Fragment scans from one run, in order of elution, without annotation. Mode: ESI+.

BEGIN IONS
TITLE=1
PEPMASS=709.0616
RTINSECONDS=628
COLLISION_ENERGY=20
177.0488 36
179.0454 24
336.0586 68
338.0561 100
340.0530 44
389.0634 20
391.0592 36
393.0584 18
442.0655 20
444.0626 48
446.0602 31
497.0669 41
499.0643 32
552.0702 16
END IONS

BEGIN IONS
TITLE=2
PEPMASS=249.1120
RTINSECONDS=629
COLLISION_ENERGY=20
74.0626 47
84.0473 62
120.0700 100
END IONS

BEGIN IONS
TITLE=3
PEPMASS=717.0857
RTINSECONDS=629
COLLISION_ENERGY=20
179.0450 27
287.0499 16
338.0559 59
340.0526 100
342.0488 57
344.0472 17
393.0559 31
395.0544 27
446.0599 33
448.0575 44
450.0545 22
499.0646 17
501.0600 35
503.0585 29
END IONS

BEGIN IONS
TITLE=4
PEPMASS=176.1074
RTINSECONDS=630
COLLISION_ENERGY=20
70.0678 100
71.0713 4
113.0745 62
114.0583 9
114.0775 3
115.0903 8
116.0744 11
159.0812 53
160.0841 4
END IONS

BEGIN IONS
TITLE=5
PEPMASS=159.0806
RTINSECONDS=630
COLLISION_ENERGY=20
70.0681 100
71.0724 3
86.0628 2
113.0749 41
114.0585 8
114.0792 3
159.0815 5
END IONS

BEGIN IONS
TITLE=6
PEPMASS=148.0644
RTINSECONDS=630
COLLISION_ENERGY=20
84.0474 100
85.0316 2
85.0509 4
102.0585 16
130.0540 19
END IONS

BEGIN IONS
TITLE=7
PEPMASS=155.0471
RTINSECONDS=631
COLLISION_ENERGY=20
70.0678 100
END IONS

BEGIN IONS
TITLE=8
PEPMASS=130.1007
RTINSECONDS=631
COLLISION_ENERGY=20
70.0315 9
70.0681 10
74.0264 100
83.0635 2
84.0475 41
85.0502 2
87.0582 22
88.0427 6
116.0378 6
END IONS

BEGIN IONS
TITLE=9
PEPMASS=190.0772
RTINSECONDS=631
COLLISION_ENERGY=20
84.0471 100
102.0580 41
126.0599 35
130.0538 60
END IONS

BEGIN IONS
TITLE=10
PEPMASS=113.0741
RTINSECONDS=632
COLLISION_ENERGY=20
68.0513 6
70.0677 100
113.0744 8
END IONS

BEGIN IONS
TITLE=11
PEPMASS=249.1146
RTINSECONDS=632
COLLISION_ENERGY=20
74.0630 53
84.0476 100
102.0584 58
120.0703 81
130.0533 25
END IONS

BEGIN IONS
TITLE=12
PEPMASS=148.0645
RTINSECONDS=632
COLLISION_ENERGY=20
84.0473 100
85.0313 2
85.0506 4
102.0585 23
130.0538 15
END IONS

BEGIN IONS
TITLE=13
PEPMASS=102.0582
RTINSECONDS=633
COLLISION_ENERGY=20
84.0467 100
END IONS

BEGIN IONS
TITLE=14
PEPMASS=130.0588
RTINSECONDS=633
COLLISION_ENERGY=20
70.0316 8
70.0678 13
74.0264 81
84.0475 100
85.0309 3
85.0512 5
87.0582 16
88.0419 7
99.0110 2
116.0373 4
END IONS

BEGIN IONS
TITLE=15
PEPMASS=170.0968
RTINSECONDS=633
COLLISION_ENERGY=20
68.0524 4
81.0473 5
83.0637 16
96.0711 20
97.0792 9
109.0796 19
110.0823 3
124.0908 100
125.0752 5
125.0944 8
170.0974 16
END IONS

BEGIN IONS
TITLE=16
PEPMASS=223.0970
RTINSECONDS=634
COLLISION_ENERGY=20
85.0315 89
97.0313 100
END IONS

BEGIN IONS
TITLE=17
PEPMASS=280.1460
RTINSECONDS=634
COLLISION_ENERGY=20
72.0830 23
73.0305 10
74.0262 15
84.0469 22
87.0579 21
102.0579 19
116.0373 8
130.0531 22
130.0900 8
133.0645 100
148.0648 79
216.1280 21
244.1233 15
262.1333 46
END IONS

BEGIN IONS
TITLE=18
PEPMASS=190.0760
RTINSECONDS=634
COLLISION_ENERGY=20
84.0474 100
130.0532 71
END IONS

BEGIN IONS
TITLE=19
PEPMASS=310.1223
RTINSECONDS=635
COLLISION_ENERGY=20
84.0475 25
97.0320 67
102.0595 22
130.0537 77
142.0540 24
147.0803 33
148.0645 31
176.1061 26
208.0650 33
273.1132 43
274.0959 28
291.1257 29
292.1083 100
293.1124 24
END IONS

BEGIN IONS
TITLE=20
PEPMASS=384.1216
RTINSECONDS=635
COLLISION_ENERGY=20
252.0789 100
384.1212 52
END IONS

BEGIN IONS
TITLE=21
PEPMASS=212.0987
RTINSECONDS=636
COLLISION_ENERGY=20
72.0834 13
88.0781 10
90.0946 15
106.0531 80
123.0147 15
168.0736 9
212.0993 100
END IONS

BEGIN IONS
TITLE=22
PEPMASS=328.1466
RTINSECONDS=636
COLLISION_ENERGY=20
84.0477 25
148.0654 84
292.1252 27
310.1352 100
END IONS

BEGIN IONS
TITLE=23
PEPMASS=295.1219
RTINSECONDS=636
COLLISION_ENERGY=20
84.0476 28
86.0997 3
102.0583 26
130.0533 37
147.0800 4
148.0647 100
149.0676 4
258.1388 3
276.1481 10
END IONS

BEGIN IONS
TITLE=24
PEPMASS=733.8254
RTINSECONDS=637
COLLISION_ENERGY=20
733.3479 100
END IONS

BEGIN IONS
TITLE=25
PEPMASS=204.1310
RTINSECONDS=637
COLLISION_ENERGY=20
85.0311 100
END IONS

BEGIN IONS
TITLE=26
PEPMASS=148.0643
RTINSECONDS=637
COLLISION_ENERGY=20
84.0472 100
85.0311 3
85.0503 5
102.0582 22
130.0536 16
148.0645 2
END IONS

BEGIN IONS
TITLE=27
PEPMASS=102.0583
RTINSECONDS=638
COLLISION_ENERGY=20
84.0471 100
END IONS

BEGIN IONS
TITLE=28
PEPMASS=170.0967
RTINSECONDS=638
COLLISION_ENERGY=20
68.0520 2
81.0476 4
83.0634 17
95.0639 3
96.0717 16
97.0791 8
109.0794 14
124.0908 100
125.0738 3
125.0951 6
170.0971 14
END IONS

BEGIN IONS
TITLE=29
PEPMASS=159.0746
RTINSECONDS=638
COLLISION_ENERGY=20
70.0680 100
71.0717 7
113.0746 50
114.0592 8
END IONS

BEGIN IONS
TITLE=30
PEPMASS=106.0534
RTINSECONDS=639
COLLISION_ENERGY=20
70.0316 56
88.0431 100
END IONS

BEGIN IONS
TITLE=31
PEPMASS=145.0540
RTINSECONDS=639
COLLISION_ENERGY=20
84.0472 100
85.0314 3
102.0580 15
130.0538 19
END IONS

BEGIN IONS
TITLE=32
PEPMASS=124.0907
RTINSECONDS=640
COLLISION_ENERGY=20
124.0911 100
END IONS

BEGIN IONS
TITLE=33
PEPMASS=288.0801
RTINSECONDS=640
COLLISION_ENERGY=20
84.0476 20
85.0313 19
106.0532 100
126.0251 82
168.0382 24
270.0696 16
END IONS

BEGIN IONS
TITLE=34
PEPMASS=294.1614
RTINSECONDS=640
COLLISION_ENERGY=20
84.0472 25
86.0994 26
102.0579 23
130.0550 22
148.0649 100
230.1440 22
258.1385 22
276.1494 65
END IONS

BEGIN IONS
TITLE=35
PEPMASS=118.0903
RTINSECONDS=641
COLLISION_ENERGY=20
70.0678 48
118.0900 100
END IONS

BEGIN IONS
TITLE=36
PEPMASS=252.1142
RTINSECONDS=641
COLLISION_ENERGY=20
84.0478 54
90.0578 41
102.0581 55
148.0665 48
188.0963 51
216.0916 69
234.1033 100
END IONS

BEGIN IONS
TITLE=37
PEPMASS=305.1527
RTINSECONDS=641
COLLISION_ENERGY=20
70.0682 49
84.0471 50
113.0747 70
114.0584 19
115.0899 21
116.0747 15
130.0533 32
159.0809 100
160.0840 14
176.1076 34
225.0910 22
288.1245 61
305.1505 41
END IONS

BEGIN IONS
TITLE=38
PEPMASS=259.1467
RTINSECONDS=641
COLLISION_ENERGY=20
70.0684 100
84.0473 91
END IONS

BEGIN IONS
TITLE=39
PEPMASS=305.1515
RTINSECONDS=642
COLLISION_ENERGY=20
70.0678 47
84.0474 35
113.0745 48
114.0589 16
115.0896 18
116.0755 14
126.0254 16
130.0541 30
133.1025 12
159.0811 100
176.1071 38
225.0911 22
288.1246 65
305.1508 33
END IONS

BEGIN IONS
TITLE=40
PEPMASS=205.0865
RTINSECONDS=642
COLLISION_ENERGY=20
76.0418 33
84.0473 100
85.0311 40
130.0543 34
142.0540 23
188.0594 17
END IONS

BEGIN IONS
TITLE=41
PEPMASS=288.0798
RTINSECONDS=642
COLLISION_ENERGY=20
84.0476 18
85.0311 23
97.0317 14
106.0539 40
126.0260 100
138.0259 13
168.0373 34
252.0583 15
270.0672 21
END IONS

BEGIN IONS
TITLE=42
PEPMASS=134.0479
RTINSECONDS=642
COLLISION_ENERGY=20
70.0320 10
74.0262 100
87.0580 20
88.0421 16
END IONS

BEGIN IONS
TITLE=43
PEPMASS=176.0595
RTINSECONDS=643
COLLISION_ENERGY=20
70.0681 100
71.0713 4
74.0266 7
88.0424 8
113.0746 51
114.0588 7
114.0780 3
115.0899 7
116.0749 8
118.0900 8
134.0482 4
159.0809 45
160.0836 4
END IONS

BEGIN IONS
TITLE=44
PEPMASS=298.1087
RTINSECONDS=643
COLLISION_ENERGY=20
169.0630 51
298.1065 100
END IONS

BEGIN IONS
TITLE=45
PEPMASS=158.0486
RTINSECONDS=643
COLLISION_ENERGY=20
70.0680 100
113.0743 42
END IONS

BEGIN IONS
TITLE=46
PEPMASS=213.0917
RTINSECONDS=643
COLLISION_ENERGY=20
72.0832 82
90.0946 100
168.0716 89
END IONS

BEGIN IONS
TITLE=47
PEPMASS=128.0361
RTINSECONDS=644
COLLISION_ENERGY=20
84.0471 100
END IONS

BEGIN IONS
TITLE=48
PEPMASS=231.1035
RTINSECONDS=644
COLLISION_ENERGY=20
70.0684 69
84.0469 100
130.0545 72
168.0700 87
END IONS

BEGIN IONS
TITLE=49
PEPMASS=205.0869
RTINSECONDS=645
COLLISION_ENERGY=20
76.0423 28
84.0474 100
85.0314 26
102.0571 6
130.0540 51
142.0540 22
188.0606 12
END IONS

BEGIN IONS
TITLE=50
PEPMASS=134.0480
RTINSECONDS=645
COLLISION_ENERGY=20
70.0318 14
74.0263 100
87.0588 10
88.0432 30
END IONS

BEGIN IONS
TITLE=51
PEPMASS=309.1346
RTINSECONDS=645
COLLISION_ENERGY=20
84.0468 24
85.0309 13
97.0314 69
130.0540 100
142.0534 22
147.0815 18
208.0648 34
225.0919 36
226.0779 14
256.0871 15
273.1137 97
291.1254 55
292.1098 27
309.1353 43
END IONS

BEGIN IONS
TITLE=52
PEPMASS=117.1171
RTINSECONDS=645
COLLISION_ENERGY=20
70.0677 100
END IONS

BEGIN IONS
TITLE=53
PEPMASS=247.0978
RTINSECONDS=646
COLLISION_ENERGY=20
70.0671 62
84.0470 100
130.0540 78
END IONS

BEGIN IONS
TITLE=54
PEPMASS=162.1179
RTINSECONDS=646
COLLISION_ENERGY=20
162.1167 100
END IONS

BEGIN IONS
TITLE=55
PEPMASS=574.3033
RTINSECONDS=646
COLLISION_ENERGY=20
298.1083 21
574.3013 100
END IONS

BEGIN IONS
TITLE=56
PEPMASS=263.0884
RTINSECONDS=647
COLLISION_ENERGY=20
101.0106 66
203.0569 100
END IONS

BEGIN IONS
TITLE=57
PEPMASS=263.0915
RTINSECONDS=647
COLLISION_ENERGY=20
101.0106 52
203.0578 100
END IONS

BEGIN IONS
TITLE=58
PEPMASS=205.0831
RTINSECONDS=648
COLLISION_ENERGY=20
76.0416 39
84.0474 100
85.0316 51
130.0538 40
142.0539 24
END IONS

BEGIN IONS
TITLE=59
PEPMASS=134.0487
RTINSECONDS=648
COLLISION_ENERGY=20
70.0312 15
74.0264 100
88.0426 27
END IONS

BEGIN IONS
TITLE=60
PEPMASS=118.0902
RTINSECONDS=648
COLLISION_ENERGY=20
118.0901 100
END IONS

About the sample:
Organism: Homo sapiens
Instrument: Bruker Impact II QqTOF
Study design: Serum metabolomics of adults with NAFLD-related cirrhosis, grouped as compensated or decompensated at baseline. The study asks whether serum metabolic signatures support gut microbial signatures of hepatic decompensation.
Material: serum
Method: HILIC; SeQuant ZIC-pHILIC Column; Bruker Impact II QqTOF
Clinical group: decompensated NAFLD-related cirrhosis
Sample: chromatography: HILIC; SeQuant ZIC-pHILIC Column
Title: Cirrhosis-related metabolomics study
Repository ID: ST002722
